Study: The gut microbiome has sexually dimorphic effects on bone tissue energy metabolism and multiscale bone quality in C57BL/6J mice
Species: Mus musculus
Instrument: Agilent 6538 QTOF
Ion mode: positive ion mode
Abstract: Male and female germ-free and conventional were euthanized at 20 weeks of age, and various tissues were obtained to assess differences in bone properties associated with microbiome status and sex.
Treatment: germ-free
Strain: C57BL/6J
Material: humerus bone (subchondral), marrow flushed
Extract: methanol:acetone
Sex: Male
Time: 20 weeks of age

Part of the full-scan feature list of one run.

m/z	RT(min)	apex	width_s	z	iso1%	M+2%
616.338	9.43	2.7e3	8	-	-	-
158.959	9.43	1.9e3	132	-	-	-
220.875	9.45	2.6e3	8	-	-	-
220.860	9.45	2.0e3	37	-	-	-
215.124	9.45	1.4e3	18	-	-	-
282.902	9.45	1.2e3	8	-	-	-
124.287	9.45	9.7e2	12	-	-	-
123.139	9.48	2.7e3	19	-	-	-
100.928	9.48	2.5e3	8	-	-	-
162.123	9.48	2.3e3	25	-	-	-
193.923	9.48	2.0e3	11	-	-	-
172.861	9.48	2.0e3	95	-	-	-
124.249	9.48	1.1e3	15	-	-	-
1259.933	9.50	2.0e3	238	-	-	-
285.276	9.50	1.6e3	57	-	-	-
124.202	9.50	1.2e3	18	-	-	-
204.884	9.54	3.1e3	27	-	-	-
110.974	9.54	1.7e3	84	-	-	-
108.961	9.57	5.2e3	26	-	-	-
100.932	9.57	2.9e3	12	-	-	-
116.947	9.57	1.6e3	14	-	-	-
124.272	9.57	1.1e3	8	-	-	-
120.078	9.59	2.6e3	14	-	-	-
161.981	9.59	1.5e3	8	-	-	-
111.965	9.59	1.1e3	8	-	-	-
148.093	9.61	1.5e3	40	-	-	-
133.072	9.61	9.3e2	18	-	-	-
174.148	9.64	2.8e3	14	-	-	-
114.918	9.64	2.5e3	19	-	-	-
126.089	9.64	1.4e3	10	-	-	-
124.338	9.64	9.3e2	10	-	-	-
110.071	9.66	6.1e3	10	-	-	-
115.960	9.66	3.4e3	14	-	-	-
164.925	9.66	1.8e3	30	-	-	-
141.953	9.68	4.5e3	19	-	-	-
102.088	9.68	1.6e3	23	-	-	-
245.095	9.68	1.5e3	22	-	-	-
220.875	9.70	1.9e3	19	-	-	-
131.959	9.70	1.4e3	22	-	-	-
102.937	9.73	1.9e3	15	-	-	-
241.877	9.73	1.8e3	10	-	-	-
178.889	9.73	1.2e3	12	-	-	-
111.940	9.75	3.4e3	19	-	-	-
215.119	9.75	1.6e3	38	-	-	-
132.099	9.75	1.6e3	30	-	-	-
220.932	9.77	1.6e3	48	-	-	-
1559.908	9.77	1.5e3	27	-	-	-
100.928	9.82	2.4e3	25	-	-	-
114.914	9.84	3.1e3	22	-	-	-
141.957	9.86	4.3e3	25	-	-	-
108.957	9.86	4.2e3	35	-	-	-
123.135	9.86	2.5e3	16	-	-	-
100.939	9.86	1.9e3	20	-	-	-
297.164	9.86	1.3e3	15	-	-	-
126.961	9.88	4.0e3	14	-	-	-
115.956	9.88	3.8e3	54	-	-	-
111.943	9.88	3.5e3	8	-	-	-
110.941	9.88	3.4e3	93	-	-	-
132.899	9.88	1.5e3	42	-	-	-
124.202	9.88	1.1e3	11	-	-	-
111.965	9.88	1.0e3	11	-	-	-
130.998	9.91	2.3e3	60	-	-	-
160.947	9.91	1.3e3	20	-	-	-
126.965	9.98	3.4e3	10	-	-	-
166.133	9.98	2.2e3	89	-	-	-
220.880	9.98	2.1e3	16	-	-	-
174.148	9.98	1.7e3	14	-	-	-
158.946	9.98	1.7e3	14	-	-	-
301.134	9.98	1.1e3	7	-	-	-
174.143	10.00	2.9e3	90	-	-	-
113.935	10.00	2.5e3	19	-	-	-
139.117	10.00	1.7e3	12	-	-	-
161.977	10.00	1.7e3	10	-	-	-
108.077	10.02	4.2e3	61	-	-	-
124.233	10.02	1.1e3	11	-	-	-
245.095	10.04	1.3e3	22	-	-	-
204.889	10.09	2.6e3	83	-	-	-
193.923	10.09	1.7e3	12	-	-	-
164.929	10.09	1.6e3	12	-	-	-
120.907	10.09	1.5e3	26	-	-	-
116.970	10.09	1.4e3	8	-	-	-
305.154	10.11	2.0e3	57	-	-	-
139.100	10.11	1.9e3	15	-	-	-
124.175	10.11	1.2e3	14	-	-	-
141.953	10.13	3.2e3	25	-	-	-
166.128	10.13	2.1e3	11	-	-	-
130.155	10.13	2.0e3	45	-	-	-
241.882	10.13	1.5e3	7	-	-	-
141.957	10.16	3.4e3	75	-	-	-
100.932	10.18	2.4e3	25	-	-	-
523.032	10.18	1.5e3	5	-	-	-
122.080	10.18	1.1e3	8	-	-	-
124.202	10.18	1.1e3	20	-	-	-
204.884	10.20	2.6e3	27	-	-	-
123.135	10.20	2.4e3	12	-	-	-
139.104	10.20	2.0e3	34	-	-	-
124.253	10.23	9.2e2	15	-	-	-
174.874	10.25	2.2e3	136	-	-	-
102.937	10.25	1.8e3	16	-	-	-
148.093	10.25	1.4e3	27	-	-	-
